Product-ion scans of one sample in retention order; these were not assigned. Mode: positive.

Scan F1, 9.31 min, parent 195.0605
MINOR (up to 10%): 83.0128,139.0324,108.9974,111.0137,68.9933,111.0314,107.0323
INTERMEDIATE (10 to 50%): 195.0613,110.0300,123.0042
DOMINANT (over 50%): 138.0301

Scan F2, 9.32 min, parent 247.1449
MINOR (up to 10%): 107.0179,125.0520,149.0555,166.0832,189.0879,187.0958,245.1062,92.0097,83.0121
INTERMEDIATE (10 to 50%): 148.0516,165.0800
DOMINANT (over 50%): 124.0480

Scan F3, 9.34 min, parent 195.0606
MINOR (up to 10%): 139.0336,83.0125,108.9969,107.0305,68.9928,132.9214,111.0141,124.0043,150.9328,140.0362
INTERMEDIATE (10 to 50%): 195.0603,110.0290,123.0038
DOMINANT (over 50%): 138.0302

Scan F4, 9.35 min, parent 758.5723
MINOR (up to 10%): 104.9494,350.9890,266.8744,269.9826,348.8834
INTERMEDIATE (10 to 50%): 228.9606,186.9671,352.9625,432.9977,188.9410,434.9698,270.9529,184.0456
DOMINANT (over 50%): 268.9801

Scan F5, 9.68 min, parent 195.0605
MINOR (up to 10%): 90.9018,83.0128,139.0328,72.8865,142.9189,70.9066,148.9392,108.9983
INTERMEDIATE (10 to 50%): 195.0604,150.9351,110.0296,132.9209,123.0038
DOMINANT (over 50%): 138.0299

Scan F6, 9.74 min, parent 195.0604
MINOR (up to 10%): 83.0126,139.0331,90.9018,142.9184,72.8867,108.9977,70.9069,148.9387
INTERMEDIATE (10 to 50%): 195.0605,110.0296,150.9350,132.9212,123.0036
DOMINANT (over 50%): 138.0300

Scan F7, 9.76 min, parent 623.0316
MINOR (up to 10%): 415.9634,541.0084,331.9416,351.9500,291.9205,457.9760
INTERMEDIATE (10 to 50%): 477.9840,558.0142,393.9622,475.9868,455.9817,413.9698
DOMINANT (over 50%): 623.0319,540.0032

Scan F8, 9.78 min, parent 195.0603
MINOR (up to 10%): 83.0126,139.0327,90.9017,142.9186,72.8864,108.9981,70.9073,168.9479
INTERMEDIATE (10 to 50%): 195.0604,110.0294,150.9347,132.9211,123.0037
DOMINANT (over 50%): 138.0301

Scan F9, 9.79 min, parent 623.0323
MINOR (up to 10%): 413.9681,541.0051,331.9389,351.9472,457.9782,289.9264
INTERMEDIATE (10 to 50%): 477.9841,558.0145,415.9631,475.9875,393.9602,455.9808
DOMINANT (over 50%): 623.0316,540.0029

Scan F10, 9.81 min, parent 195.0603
MINOR (up to 10%): 83.0125,139.0329,108.9975,90.9016,72.8867,142.9184,168.9482,70.9068
INTERMEDIATE (10 to 50%): 195.0603,110.0296,150.9348,132.9211,123.0034
DOMINANT (over 50%): 138.0299

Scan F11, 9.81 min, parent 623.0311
MINOR (up to 10%): 415.9651,351.9457,331.9393,457.9779
INTERMEDIATE (10 to 50%): 558.0138,477.9830,475.9875,455.9818,393.9593,541.0061,413.9675
DOMINANT (over 50%): 623.0322,540.0032

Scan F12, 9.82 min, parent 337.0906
INTERMEDIATE (10 to 50%): 274.9571,116.9465,256.9440,337.0939,101.9055,160.9704,134.9593,195.0617,119.9208
DOMINANT (over 50%): 292.9690,215.9593,197.9469,179.9342,98.9310

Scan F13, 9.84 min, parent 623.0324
MINOR (up to 10%): 331.9396,541.0095,457.9770,351.9452,353.9412
INTERMEDIATE (10 to 50%): 477.9842,558.0142,475.9879,393.9607,455.9821,415.9642,413.9693
DOMINANT (over 50%): 623.0323,540.0028

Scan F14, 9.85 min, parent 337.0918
INTERMEDIATE (10 to 50%): 98.9311,101.9066,274.9546,337.0927,116.9451,134.9601,119.9203,252.9498,195.0614,160.9730
DOMINANT (over 50%): 215.9609,292.9701,197.9475,179.9354

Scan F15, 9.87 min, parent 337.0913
INTERMEDIATE (10 to 50%): 98.9319,116.9448,337.0898,101.9072,274.9576,160.9699,252.9489,256.9435,119.9202,195.0604
DOMINANT (over 50%): 197.9475,179.9354,292.9687,215.9610

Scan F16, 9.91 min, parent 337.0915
INTERMEDIATE (10 to 50%): 179.9356,116.9464,101.9057,337.0912,98.9306,160.9693,274.9568,277.0494,119.9208,152.9735,134.9615
DOMINANT (over 50%): 215.9601,197.9469,292.9680

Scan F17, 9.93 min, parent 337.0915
INTERMEDIATE (10 to 50%): 179.9339,337.0909,119.9196,195.0596,160.9712,194.9729,116.9458,134.9591,277.0521
DOMINANT (over 50%): 215.9601,101.9061,197.9484,98.9309,292.9688

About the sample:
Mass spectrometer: impact HD
Study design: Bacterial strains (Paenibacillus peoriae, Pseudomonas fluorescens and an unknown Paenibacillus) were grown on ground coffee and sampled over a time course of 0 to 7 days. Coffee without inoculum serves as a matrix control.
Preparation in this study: Extraction with 50% methanol-water; UPLC with Kinetex 1.7 um C18 column (50x2.1 mm); Bruker Maxis Impact Q-TOF, ESI positive mode, MS/MS.
Run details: material: ground coffee culture extract; extract: 50% methanol in water; time: day 4; run type: medium control
Data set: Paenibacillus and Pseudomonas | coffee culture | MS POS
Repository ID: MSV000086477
